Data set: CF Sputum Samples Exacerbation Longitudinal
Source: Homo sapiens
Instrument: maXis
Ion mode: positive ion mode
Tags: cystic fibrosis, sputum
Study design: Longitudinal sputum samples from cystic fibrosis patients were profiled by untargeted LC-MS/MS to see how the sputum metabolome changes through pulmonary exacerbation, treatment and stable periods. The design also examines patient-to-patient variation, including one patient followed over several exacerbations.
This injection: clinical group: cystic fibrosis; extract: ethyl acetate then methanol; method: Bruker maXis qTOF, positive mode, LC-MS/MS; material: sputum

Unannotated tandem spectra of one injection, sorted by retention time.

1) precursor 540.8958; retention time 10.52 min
s 15 to 50%: m/z 538.6394	538.5895	497.8032	418.0403	336.1859	279.1147	270.9740	267.2799	266.9904	265.9638	245.8501	243.2917	226.9508	203.0079	199.0069	197.9723	175.0360	164.9255	132.9895	129.9864
vs over 50%: m/z 200.9545	135.0050

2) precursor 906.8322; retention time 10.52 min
s 15 to 50%: m/z 838.4688	766.8018	766.5821	637.0182	571.1360	567.8937	544.5427	480.5493	437.1548	431.9069	431.2660	422.8801	401.9313	363.9366	355.1697	294.9639	226.9503	158.9675
vs over 50%: m/z 566.8879	498.9097	430.9184	362.9314

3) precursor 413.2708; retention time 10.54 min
s 15 to 50%: m/z 411.2766	377.3107	372.1675	371.1738	329.1585	327.0460	301.1371	283.1122	275.8956	248.8988	244.8930	223.1133	190.0228	179.0717
vs over 50%: m/z 234.0408	171.0983	156.9878	150.1282	140.9586

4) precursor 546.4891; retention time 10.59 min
m 4 to 15%: m/z 543.3080	505.7160	485.4084	483.3455	460.4426	445.3401	395.2078	363.3477	354.2327	345.9254	308.1512	257.1100	230.9335	226.9526	151.0774	137.0106	136.0014
s 15 to 50%: m/z 377.2991	345.2446	140.9551	129.9886
vs over 50%: m/z 546.4882

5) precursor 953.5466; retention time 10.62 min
s 15 to 50%: m/z 951.5784	772.5439	761.0426	731.4193	731.2697	730.2725	729.3087	678.3696	677.3696	610.9548	565.2200	472.2440	471.2411	416.1868	415.1783	351.1119	115.0746
vs over 50%: m/z 676.3544	675.3601	619.2969	564.2352	563.2279

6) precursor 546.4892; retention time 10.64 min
s 15 to 50%: m/z 544.3845	527.4676	343.2101	255.1258
vs over 50%: m/z 543.5308	543.0437	432.3412	419.3189	375.2607	366.8957	363.2870	298.9071	260.1826	259.0603	211.1380	179.0717	173.0799	162.9380	158.9635	155.1431	150.1322	117.0536

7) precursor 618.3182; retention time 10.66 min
m 4 to 15%: m/z 540.0241	466.8792	391.2810	382.1778	353.1959	351.1791	337.1390	336.0801	335.0593	318.0570	281.9414	251.1267	230.9244	175.0017	165.0518
s 15 to 50%: m/z 522.2385	366.9262	333.0724	317.0558	221.9229
vs over 50%: m/z 523.2319	521.2257

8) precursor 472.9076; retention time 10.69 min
s 15 to 50%: m/z 471.3803	471.3316	470.4466	469.0964	431.2991	339.1921	336.9313	333.9491	281.1666	273.1653	270.9770	266.9794	265.9638	247.1311	226.9538	197.9835	172.1151	158.9664	139.0753	123.0431
vs over 50%: m/z 200.9528	135.0036

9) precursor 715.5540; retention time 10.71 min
s 15 to 50%: m/z 646.5824	422.8515	402.2456	398.8760	376.8817	362.9265	357.1641	340.2962	330.8841	310.9348	298.9077	271.9890	265.9684	249.1563	223.0955	221.0935	202.9966	200.9573	183.0914
vs over 50%: m/z 648.5676	647.5656	226.9550

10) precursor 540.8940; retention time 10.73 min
m 4 to 15%: m/z 507.3195	374.3668	336.9417	268.9680	200.9883	198.9789	158.9674	132.9941
s 15 to 50%: m/z 539.3260	497.2794	494.5361	492.5465	298.9077	268.9451	265.9649	237.1167	226.9490	197.9835	135.0034	129.9902	120.9877
vs over 50%: m/z 200.9544

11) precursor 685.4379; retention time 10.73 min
s 15 to 50%: m/z 660.8040	649.3636	615.3950	595.7617	469.9503	437.8958	434.8899	412.8481	411.2604	401.2125	397.2480	354.9110	326.9309	298.9201	279.9799	265.9655	262.9120	226.9473	212.0904	200.9558
vs over 50%: m/z 685.4374	366.8919

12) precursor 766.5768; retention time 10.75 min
s 15 to 50%: m/z 766.5728	709.5166	708.5005	707.5075	694.8167	694.5544	610.6892	566.9109	548.8936	522.3244	514.8872	455.1625	440.3396	430.9080	362.9311	351.2984	294.9374	278.1447	277.1963	226.9520	164.0092
vs over 50%: m/z 184.0738

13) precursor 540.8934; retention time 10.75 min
s 15 to 50%: m/z 538.6422	538.5992	494.5493	452.2672	410.8327	407.2062	398.8839	379.4011	352.9080	342.2337	336.9316	282.2957	271.9824	270.9828	226.9550	203.0136	202.9909	197.9779	181.0827	158.9687
vs over 50%: m/z 200.9543	135.0033

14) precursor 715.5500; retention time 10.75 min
s 15 to 50%: m/z 713.7772	649.5701	556.8111	534.8613	464.8903	441.0666	378.9169	362.9494	339.2874	326.2906	313.1356	311.9343	309.9075	302.2442	294.9380	200.9542	150.1322	135.0030
vs over 50%: m/z 648.5671	647.5710	226.9530	184.0744

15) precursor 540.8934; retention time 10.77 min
s 15 to 50%: m/z 538.5948	520.8245	496.3700	494.5228	493.5320	476.2964	420.8241	407.1340	378.9167	338.9355	294.9503	270.9790	265.1465	264.2755	226.9530	201.9572	197.9751	191.0199	129.9920
vs over 50%: m/z 200.9543	158.9675	135.0043

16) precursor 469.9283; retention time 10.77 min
s 15 to 50%: m/z 466.5052	438.2665	401.2324	200.9432	193.0884	148.0013	131.9816
vs over 50%: m/z 467.5488	426.3207	297.0594	267.9701	267.0685	263.0056	251.1267	221.9762	198.9592	197.9737	174.1209	165.1684	158.9614	130.0020	129.9932

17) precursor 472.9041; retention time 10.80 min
m 4 to 15%: m/z 288.0425	265.9184	135.0053
s 15 to 50%: m/z 471.2628	398.8878	387.1975	364.9883	342.1049	336.9338	271.9824	270.9724	265.9631	263.1638	226.9525	209.0782	197.9810	196.1034	172.1151	159.9717	158.9664	129.9863
vs over 50%: m/z 200.9556

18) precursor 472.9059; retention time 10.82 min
m 4 to 15%: m/z 471.3468	471.2195	331.9047	325.1485	309.0672	268.9419	266.9680	265.9564	253.1176	239.9599	211.1033	202.9994	183.0672	166.0956	150.1347	136.0108	129.9887
s 15 to 50%: m/z 270.9784	226.9537	158.9664	135.0060
vs over 50%: m/z 200.9541

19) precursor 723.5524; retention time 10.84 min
s 15 to 50%: m/z 721.5413	685.4393	681.4813	679.4793	665.4742	664.4718	573.4880	562.5504	541.4842	540.4810	512.8255	404.9043	373.3586	303.0925	243.9471	200.9516	184.0784	164.0118	158.9655	145.9961	130.9957
vs over 50%: m/z 226.9547

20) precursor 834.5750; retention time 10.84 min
s 15 to 50%: m/z 773.5224	768.5994	767.5877	633.2916	540.8707	492.9441	385.2927	381.3146	368.8806	361.2793	294.9453	253.1081	240.8734	237.0984	187.1150	184.0733	129.9863
vs over 50%: m/z 766.5823	498.9113	430.9182	362.9282	158.9722

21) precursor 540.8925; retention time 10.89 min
s 15 to 50%: m/z 538.5950	492.5598	429.8661	312.8729	302.3169	284.2854	277.2128	268.2993	266.9937	265.2827	226.9462	202.9937	201.9572	197.9751	164.0245	158.9658	146.9861	132.9897	129.9880
vs over 50%: m/z 264.2667	200.9541	135.0047

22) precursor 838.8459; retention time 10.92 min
m 4 to 15%: m/z 776.5594	767.5851	707.5168	634.8837	540.8939	364.9845	364.9351	337.2852	286.9459
s 15 to 50%: m/z 770.5096	566.8962	498.9012	363.9334	294.9379	292.9405	256.9760	226.9522	216.9202	184.0730	151.1361
vs over 50%: m/z 430.9156	362.9302

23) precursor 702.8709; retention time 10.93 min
m 4 to 15%: m/z 643.4739	579.5088	434.8692	430.9459	430.9146	429.0866	411.8175	392.1042	363.9435	352.9005	343.2248	340.2892	339.2944	294.9381	279.2777	242.9404	227.9586	226.9886	158.9640
s 15 to 50%: m/z 362.9308	184.0742
vs over 50%: m/z 226.9527

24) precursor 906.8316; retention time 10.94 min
s 15 to 50%: m/z 851.5373	782.5736	768.5834	767.5867	730.8176	728.4846	712.1776	707.8557	702.8622	605.5117	594.8634	526.8690	502.9763	432.9208	348.9821	323.2708	129.9886
vs over 50%: m/z 566.8900	498.9030	430.9184	362.9335	226.9522

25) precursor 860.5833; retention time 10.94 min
s 15 to 50%: m/z 802.5564	794.5878	790.5681	782.5632	766.5703	723.5424	664.5140	635.8032	632.8809	554.8920	502.5077	404.9203	374.1666	362.9344	352.9117	294.9387	216.9231	205.0490	158.9679	120.9898
vs over 50%: m/z 792.5937	226.9565

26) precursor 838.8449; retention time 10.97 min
m 4 to 15%: m/z 809.6024	767.5732	674.3066	650.9672	634.8878	566.9010	562.5551	437.1964	434.3630	413.2889	301.1726	295.9423	226.9946	224.9751
s 15 to 50%: m/z 560.5051	499.8993	498.9048	431.9196	294.9381
vs over 50%: m/z 430.9180	362.9310	226.9525

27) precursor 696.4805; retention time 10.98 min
m 4 to 15%: m/z 692.5890	575.8734	562.5107	560.4188	532.1997	491.1518	425.0273	423.1830	352.9416	352.9042	304.1501	270.9790	265.9638	227.9591	226.9526	218.9238	200.9553	160.9726	135.0053	119.0841
vs over 50%: m/z 561.5088	560.5055

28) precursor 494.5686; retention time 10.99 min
w up to 4%: m/z 472.1186	424.8673	419.2945	358.3047	357.1115	293.1313	289.1007	282.3224	270.3111	240.9259	200.9516	172.1203	116.0588
m 4 to 15%: m/z 492.5641	492.4695	476.3441	464.4013	242.9224	209.0782	161.0231	109.0976
vs over 50%: m/z 494.5693

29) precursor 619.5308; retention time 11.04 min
m 4 to 15%: m/z 617.4808	617.1390	578.8047	576.3655	562.5126	560.4929	515.4192	498.3051	420.1466	398.8680	359.8810	345.3038	313.2729	298.9249	282.0617	276.9445	230.9304	226.9578	210.0290	200.9575	158.9661
vs over 50%: m/z 619.5330

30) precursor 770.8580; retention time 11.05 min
m 4 to 15%: m/z 767.5637	727.4804	708.5065	612.5989	605.5655	592.7877	521.2288	493.8813	451.3069	363.9380	308.9272	247.2563	186.0810	183.0860	175.0465	172.9830	158.9621
s 15 to 50%: m/z 294.9402
vs over 50%: m/z 430.9232	362.9296	226.9543	184.0741

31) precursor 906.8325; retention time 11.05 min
m 4 to 15%: m/z 837.5988	786.4011	726.7452	707.5275	702.8748	668.3201	632.5105	536.3214	499.9158	294.9384	158.9662
s 15 to 50%: m/z 842.6230	768.5988	705.4433	632.7543	621.5421	566.8909	498.9036	406.9533	362.9264	226.9512
vs over 50%: m/z 430.9204

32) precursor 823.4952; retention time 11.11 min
m 4 to 15%: m/z 820.6044	733.7959	688.5881	651.8727	641.9149	639.3057	621.5245	570.8602	559.5240	504.8705	502.8781	490.9666	441.9322	440.1851	413.2768	330.1811	227.9551
s 15 to 50%: m/z 756.5406	620.5350	619.5255	158.9676
vs over 50%: m/z 226.9527

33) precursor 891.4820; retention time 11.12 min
m 4 to 15%: m/z 847.7260	835.5898	779.7460	777.8355	773.2742	758.5860	755.1466	696.8116	647.9140	619.5479	608.8610	540.8893	495.5767	465.2294	389.2012	303.1271	296.9377	295.9525	265.9631
s 15 to 50%: m/z 158.9639
vs over 50%: m/z 294.9415	226.9527

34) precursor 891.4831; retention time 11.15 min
w up to 4%: m/z 736.8288	448.8623	227.9548	176.9713
m 4 to 15%: m/z 824.5418	818.5342	756.5652	698.5305	619.5344	593.3936	590.2997	582.8961	495.5678	465.2122	422.8801	397.3550	376.9512	293.1381	227.0006
s 15 to 50%: m/z 294.9414	158.9655
vs over 50%: m/z 226.9538

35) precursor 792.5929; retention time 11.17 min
s 15 to 50%: m/z 790.5715	735.5312	723.5332	591.4898	588.7776	574.8566	529.3341	508.2927	494.5626	406.9693	387.0565	362.9208	265.9670	184.0770	158.9790	158.9628	129.9875
vs over 50%: m/z 792.5831	733.5275	619.5270	226.9524	197.9807

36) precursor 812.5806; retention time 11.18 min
m 4 to 15%: m/z 810.5961	809.6376	809.5845	620.5204	610.9302	605.9525	578.4984	472.9021	470.9388	430.9148	336.1859	319.1653	293.1041	265.9800	263.1153	216.9255	184.0752	158.9614
s 15 to 50%: m/z 226.9544	185.0761	151.1344
vs over 50%: m/z 150.1290

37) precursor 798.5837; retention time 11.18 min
s 15 to 50%: m/z 798.5921	752.4365	738.5369	664.5170	619.5326	575.1000	530.8691	514.9143	505.8503	461.1988	460.8741	385.3044	385.2732	362.9314	352.9528	227.9641	226.9513	158.9600	150.1273	136.0548	135.0051
vs over 50%: m/z 136.1148

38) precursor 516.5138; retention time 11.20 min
s 15 to 50%: m/z 514.4041	381.3379	381.2951	376.8855	270.9790	150.1225	107.9697
vs over 50%: m/z 516.5146	421.8617	393.1373	382.2984	293.0427	254.2492	226.9500	197.9695	191.0749	190.9319	187.0660	174.9412	158.9627	108.9563	106.9484

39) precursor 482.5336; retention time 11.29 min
m 4 to 15%: m/z 480.2602	475.8925	466.5223	464.5276	456.2076	413.2730	352.3922	351.1754	349.2498	295.1075	287.3024	286.3112	283.3226	259.2750	258.2847	255.2816	254.2864	242.2405	239.1837	226.2563
s 15 to 50%: m/z 282.3206
vs over 50%: m/z 482.5333

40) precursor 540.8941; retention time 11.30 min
s 15 to 50%: m/z 516.3604	485.3514	407.1581	385.1794	380.8716	271.9824	271.1232	269.9448	265.9673	265.2729	255.9434	235.0954	221.9762	198.9592	197.9639	161.0181	158.9747	158.9654	135.0061	130.9934
vs over 50%: m/z 200.9521	129.9893

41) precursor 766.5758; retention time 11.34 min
m 4 to 15%: m/z 763.5042	645.7679	632.8409	498.9072	431.2247	417.9100	263.1315	252.9814	104.1068
s 15 to 50%: m/z 766.5750	725.5118	709.5097	707.5024	627.5501	425.1381	421.1425	362.9303	294.9449	184.0789	179.9836	164.0109
vs over 50%: m/z 226.9521

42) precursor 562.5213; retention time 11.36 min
m 4 to 15%: m/z 560.6356	560.4719	559.5219	559.3875	541.9127	483.3148	357.1453	310.3070	301.1242	300.8998	297.2584	297.2344	289.1109	250.1091	244.9771	230.9335	222.9944	219.9793	200.9573	134.0980
s 15 to 50%: m/z 226.9532
vs over 50%: m/z 562.5224

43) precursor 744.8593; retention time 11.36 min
m 4 to 15%: m/z 482.3003	309.3017	129.9863
s 15 to 50%: m/z 606.5501	497.8210	472.9155	404.9214	388.2595	362.9399	313.2659	294.9332	270.9850	265.9641	216.9260	164.0058	158.9666	143.0819	127.1453
vs over 50%: m/z 336.9300	226.9562	200.9514	184.0748

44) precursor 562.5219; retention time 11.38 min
w up to 4%: m/z 332.8771
m 4 to 15%: m/z 560.3853	559.5146	503.3468	422.8514	414.2808	384.1568	375.1797	370.2082	362.9191	361.3361	352.9042	301.2096	246.9122	230.9274	208.1039	200.9545	195.1264	158.9664	146.9813
s 15 to 50%: m/z 226.9485
vs over 50%: m/z 562.5208

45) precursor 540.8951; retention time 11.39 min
m 4 to 15%: m/z 265.2697
s 15 to 50%: m/z 538.5934	523.5272	504.5416	504.5104	409.2127	302.3092	285.3072	284.2972	266.2850	256.2618	226.9522	210.0549	201.9714	197.9726	177.0931	164.1469	158.9646	135.0073	129.9872
vs over 50%: m/z 522.5297	200.9525

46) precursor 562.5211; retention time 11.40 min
w up to 4%: m/z 560.4124	559.5338	442.2334	310.8997	277.1731
m 4 to 15%: m/z 560.5084	560.3623	559.9149	559.5001	559.4252	520.6020	520.2706	501.4420	465.2938	432.8255	322.8773	308.9098	282.3224	270.2849	226.9543	158.9628
vs over 50%: m/z 562.5220

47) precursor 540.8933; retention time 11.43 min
m 4 to 15%: m/z 538.6166	265.2729	261.1562
s 15 to 50%: m/z 539.3484	538.4158	523.5272	362.9532	352.2278	336.9293	302.3014	299.2967	272.9778	270.9774	268.9597	266.2874	226.9549	201.9589	158.9614	135.0062	129.9886
vs over 50%: m/z 522.5280	200.9538

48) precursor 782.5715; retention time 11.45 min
s 15 to 50%: m/z 724.5162	722.5450	694.9898	597.4922	523.3119	469.9287	452.3518	404.9108	392.3091	375.9385	363.9321	298.0275	268.9778	200.9560	179.0344	158.9601	135.0562
vs over 50%: m/z 782.5643	723.5076	599.5019	226.9551	184.0719

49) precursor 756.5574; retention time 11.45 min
s 15 to 50%: m/z 754.7824	713.4240	711.3599	698.4777	697.7628	685.4582	625.6122	497.1285	472.9058	404.9123	366.9111	352.9042	337.2838	293.1483	270.9816	265.9727	226.9522	158.9657
vs over 50%: m/z 756.5504	697.4838	573.4880	146.9834

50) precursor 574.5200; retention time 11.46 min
m 4 to 15%: m/z 556.5247	555.4031	515.3750	507.3195	505.8279	438.2456	419.1478	366.9071	362.9153	343.1327	324.9404	226.9540	217.9414	161.0383	158.9815	136.1129	135.0007
s 15 to 50%: m/z 571.5023	270.9856	197.9807	90.9802
vs over 50%: m/z 574.5189

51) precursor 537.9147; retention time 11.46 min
s 15 to 50%: m/z 522.5302	450.4153	383.8253	336.9161	286.8650	284.2900	282.2890	278.3007	274.2716	269.0332	268.9451	265.9620	261.1305	230.9365	226.9530	201.9601	197.9811	130.9775	129.9886
vs over 50%: m/z 256.2608	200.9525	158.9647

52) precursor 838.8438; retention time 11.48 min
m 4 to 15%: m/z 834.7789	629.8605	554.3718	481.2344	462.8757	434.6990	366.9147	296.9463	265.9680	242.9255	235.1228	184.0730	151.9691	129.9863
s 15 to 50%: m/z 567.9207	566.8956	498.9034	363.9320	294.9440
vs over 50%: m/z 430.9152	362.9301	226.9530

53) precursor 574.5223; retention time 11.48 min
m 4 to 15%: m/z 470.8222	462.2337	373.1587	370.2082	369.2400	367.1969	349.2052	298.3059	270.2031	234.1017	226.9526	202.9909	200.9520	158.9655
s 15 to 50%: m/z 571.5594	548.1385	378.9283	366.9051	316.9364	301.2106	135.0585
vs over 50%: m/z 574.5228

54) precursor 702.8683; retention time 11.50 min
w up to 4%: m/z 546.5229	498.8949	478.8580
m 4 to 15%: m/z 565.2962	531.8922	475.3934	469.9157	430.9185	363.9272	294.9493	256.9696	242.9307	228.9580	227.9573	226.8776	226.7727	158.9660	150.1307	140.1476
s 15 to 50%: m/z 362.9306	184.0755
vs over 50%: m/z 226.9534

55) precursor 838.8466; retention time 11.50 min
m 4 to 15%: m/z 825.1067	774.5587	769.6094	702.8588	698.7672	695.8715	658.7643	482.2435	480.9027	432.9243	294.9407	270.9692	216.9260	135.0055
s 15 to 50%: m/z 566.8941	498.9070	363.9319	184.0757	158.9634
vs over 50%: m/z 430.9167	362.9304	226.9521

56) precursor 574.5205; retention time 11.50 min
m 4 to 15%: m/z 490.8563	256.0612	249.1595	179.1063	150.1298
s 15 to 50%: m/z 398.2958	378.9244	347.2666	303.1583	301.2209	270.9757	253.1112	244.9833	234.9001	226.9504	216.9240	200.9601	179.0690	158.9670	135.0053	107.9655
vs over 50%: m/z 574.5219

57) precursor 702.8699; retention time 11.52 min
m 4 to 15%: m/z 669.4781	589.3282	482.5232	462.8843	462.3749	448.0152	430.9174	363.9305	339.3061	338.9246	315.0013	311.2578	309.9880	293.9974	243.9595	228.9658	227.9538
s 15 to 50%: m/z 362.9320	294.9387	184.0742	158.9645
vs over 50%: m/z 226.9536

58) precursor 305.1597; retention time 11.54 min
m 4 to 15%: m/z 261.1273	176.0274
s 15 to 50%: m/z 288.2351	275.1589	249.1061	213.2543	213.1090	212.2382
vs over 50%: m/z 305.1572	91.0557

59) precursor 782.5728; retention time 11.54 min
s 15 to 50%: m/z 724.4976	641.5771	516.8354	508.8851	482.5494	454.3646	415.2211	336.9278	282.2790	281.9447	270.9856	265.9647	229.0471	183.0941	135.0076
vs over 50%: m/z 782.5663	723.4949	599.5245	362.9338	226.9556	184.0767	158.9668

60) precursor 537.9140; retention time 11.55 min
s 15 to 50%: m/z 535.3328	504.6156	503.4852	482.5246	442.1958	408.9148	398.8799	367.9180	298.9215	295.1656	265.9712	264.9295	262.1155	254.2777	242.9286	236.1524	230.9214	226.9526	197.9810
vs over 50%: m/z 200.9526	158.9653	129.9888
